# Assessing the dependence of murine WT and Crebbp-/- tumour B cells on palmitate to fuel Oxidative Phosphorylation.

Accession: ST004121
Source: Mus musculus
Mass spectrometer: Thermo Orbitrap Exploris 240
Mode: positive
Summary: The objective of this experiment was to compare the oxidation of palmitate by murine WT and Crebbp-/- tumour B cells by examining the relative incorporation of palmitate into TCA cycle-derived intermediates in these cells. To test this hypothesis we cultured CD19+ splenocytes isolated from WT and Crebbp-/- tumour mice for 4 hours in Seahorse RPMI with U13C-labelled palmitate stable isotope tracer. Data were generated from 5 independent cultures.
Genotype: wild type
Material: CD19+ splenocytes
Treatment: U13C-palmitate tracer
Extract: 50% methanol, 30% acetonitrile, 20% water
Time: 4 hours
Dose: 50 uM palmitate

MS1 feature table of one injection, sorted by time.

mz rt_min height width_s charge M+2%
226.180 1.50 5.0e5 5 - -
476.307 1.50 4.8e5 7 - -
398.327 1.50 3.9e5 9 - -
520.332 1.50 3.3e5 6 - -
242.175 1.50 2.6e5 6 - -
226.994 1.50 1.8e5 14 - -
122.097 1.52 7.4e5 10 - -
512.394 1.52 6.1e5 7 - -
524.397 1.52 3.6e5 7 - -
371.327 1.52 3.4e5 8 - -
124.085 1.52 2.2e5 5 - -
199.113 1.52 2.2e5 6 - -
300.290 1.52 2.0e5 13 - -
167.107 1.52 1.9e5 18 - -
179.128 1.53 9.9e5 5 - -
388.254 1.53 7.5e5 5 - -
196.154 1.53 2.9e5 5 - -
468.308 1.53 2.3e5 5 - -
193.134 1.53 2.1e5 12 - -
227.164 1.53 1.9e5 9 - -
494.324 1.53 1.8e5 8 - -
344.280 1.55 7.9e5 5 - -
193.144 1.55 5.9e5 6 - -
386.358 1.55 5.5e5 7 - -
735.460 1.55 3.2e5 10 - -
396.802 1.55 3.0e5 5 - -
226.144 1.55 2.7e5 7 - -
253.155 1.55 1.8e5 12 - -
230.175 1.55 1.7e5 7 - -
336.181 1.55 1.7e5 29 - -
690.533 1.55 1.5e5 5 - -
356.320 1.55 1.2e5 4 - -
123.092 1.55 1.1e5 6 - -
566.428 1.56 9.6e5 4 1 -
416.337 1.56 5.6e5 5 - -
182.139 1.56 4.9e5 4 - -
707.428 1.56 4.6e5 8 1 -
388.306 1.56 3.9e5 5 - -
283.175 1.56 3.5e5 4 - -
679.512 1.56 3.2e5 5 1 -
